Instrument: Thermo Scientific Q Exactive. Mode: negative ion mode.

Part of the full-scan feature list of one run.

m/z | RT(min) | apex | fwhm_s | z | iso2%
246.028 | 9.15 | 1.6e5 | 15 | - | -
228.064 | 9.15 | 1.5e5 | 15 | - | -
276.044 | 9.15 | 1.4e5 | 20 | - | -
190.043 | 9.15 | 1.2e5 | 14 | - | -
136.863 | 9.15 | 1.1e5 | 41 | - | -
265.148 | 9.15 | 9.9e4 | 20 | - | -
71.013 | 9.15 | 7.2e4 | 7 | - | -
190.051 | 9.15 | 7.0e4 | 24 | - | -
190.108 | 9.15 | 6.7e4 | 6 | - | -
101.981 | 9.15 | 6.0e4 | 18 | - | -
89.926 | 9.15 | 6.0e4 | 8 | - | -
399.142 | 9.15 | 5.6e4 | 8 | - | -
122.022 | 9.17 | 8.8e4 | 24 | - | -
198.954 | 9.17 | 7.3e4 | 14 | - | -
161.036 | 9.17 | 7.2e4 | 93 | - | -
250.111 | 9.17 | 4.7e4 | 11 | - | -
95.010 | 9.17 | 4.6e4 | 38 | - | -
101.024 | 9.19 | 2.6e5 | 42 | - | -
85.029 | 9.19 | 2.1e5 | 139 | - | -
243.062 | 9.19 | 1.1e5 | 10 | - | -
365.167 | 9.19 | 1.0e5 | 13 | - | -
164.005 | 9.19 | 9.8e4 | 11 | - | -
138.987 | 9.19 | 9.8e4 | 18 | - | -
318.055 | 9.19 | 9.1e4 | 15 | - | -
131.071 | 9.19 | 7.9e4 | 25 | - | -
196.073 | 9.19 | 7.8e4 | 27 | - | -
339.200 | 9.19 | 6.8e4 | 14 | - | -
126.020 | 9.19 | 6.7e4 | 16 | - | -
167.071 | 9.19 | 5.2e4 | 8 | - | -
381.115 | 9.19 | 4.6e4 | 11 | - | -
284.268 | 9.22 | 1.9e5 | 27 | - | -
145.050 | 9.22 | 7.3e4 | 14 | - | -
328.069 | 9.22 | 7.1e4 | 24 | - | -
271.228 | 9.22 | 5.4e4 | 8 | - | -
155.071 | 9.22 | 5.2e4 | 24 | - | -
221.093 | 9.24 | 1.1e5 | 10 | - | -
164.139 | 9.24 | 8.2e4 | 7 | - | -
176.983 | 9.24 | 7.9e4 | 15 | - | -
130.121 | 9.24 | 5.5e4 | 6 | - | -
208.089 | 9.24 | 5.4e4 | 11 | - | -
215.129 | 9.24 | 5.2e4 | 17 | - | -
288.155 | 9.24 | 4.4e4 | 23 | - | -
370.080 | 9.24 | 4.2e4 | 24 | - | -
233.155 | 9.26 | 1.1e5 | 267 | - | -
92.975 | 9.26 | 5.9e4 | 31 | - | -
342.016 | 9.26 | 5.4e4 | 15 | - | -
163.040 | 9.26 | 4.6e4 | 20 | - | -
331.141 | 9.26 | 3.9e4 | 25 | - | -
332.145 | 9.28 | 3.6e5 | 31 | 1 | -
112.052 | 9.28 | 3.0e5 | 15 | - | -
144.111 | 9.28 | 7.4e4 | 223 | - | -
141.092 | 9.28 | 6.4e4 | 28 | - | -
98.949 | 9.28 | 4.7e4 | 20 | - | -
96.009 | 9.28 | 4.2e4 | 6 | - | -
165.019 | 9.31 | 5.7e4 | 20 | - | -
156.965 | 9.31 | 5.2e4 | 27 | - | -
213.015 | 9.31 | 4.0e4 | 16 | - | -
222.937 | 9.33 | 4.7e4 | 18 | - | -
149.024 | 9.33 | 4.1e4 | 24 | - | -
136.863 | 9.36 | 4.5e4 | 11 | - | -
112.986 | 9.38 | 2.7e5 | 23 | - | -
181.009 | 9.40 | 3.2e5 | 79 | - | -
112.052 | 9.40 | 2.9e5 | 20 | - | -
157.098 | 9.40 | 2.4e5 | 11 | - | -
162.960 | 9.40 | 2.2e5 | 72 | - | -
176.984 | 9.40 | 7.8e4 | 14 | - | -
204.913 | 9.40 | 4.6e4 | 68 | - | -
197.020 | 9.40 | 4.0e4 | 24 | - | -
204.971 | 9.43 | 2.4e5 | 23 | - | -
228.932 | 9.43 | 1.6e5 | 18 | - | -
246.981 | 9.43 | 1.2e5 | 31 | - | -
310.935 | 9.43 | 4.4e4 | 17 | - | -
134.895 | 9.45 | 2.7e5 | 17 | - | -
188.939 | 9.45 | 1.3e5 | 21 | - | -
270.942 | 9.45 | 1.1e5 | 16 | - | -
136.892 | 9.45 | 9.4e4 | 18 | - | -
123.989 | 9.45 | 8.1e4 | 17 | - | -
159.015 | 9.45 | 7.6e4 | 48 | - | -
294.904 | 9.45 | 5.4e4 | 17 | - | -
142.996 | 9.45 | 5.0e4 | 27 | - | -
322.968 | 9.45 | 4.3e4 | 13 | - | -
240.964 | 9.45 | 4.3e4 | 18 | - | -
130.061 | 9.48 | 9.1e4 | 16 | - | -
180.926 | 9.48 | 7.7e4 | 25 | - | -
256.996 | 9.48 | 7.7e4 | 16 | - | -
286.974 | 9.48 | 6.2e4 | 21 | - | -
246.898 | 9.48 | 5.0e4 | 18 | - | -
94.005 | 9.50 | 9.3e4 | 24 | - | -
130.069 | 9.52 | 1.7e5 | 15 | - | -
127.989 | 9.52 | 5.3e4 | 25 | - | -
156.005 | 9.52 | 4.1e4 | 10 | - | -
219.077 | 9.55 | 1.0e5 | 18 | - | -
175.984 | 9.55 | 8.3e4 | 27 | - | -
90.028 | 9.55 | 8.0e4 | 25 | - | -
150.017 | 9.55 | 5.8e4 | 11 | - | -
87.020 | 9.55 | 5.0e4 | 37 | - | -
312.038 | 9.55 | 4.4e4 | 7 | - | -
131.042 | 9.57 | 2.0e5 | 11 | - | -
218.103 | 9.57 | 6.8e4 | 14 | - | -
274.097 | 9.57 | 6.0e4 | 15 | - | -
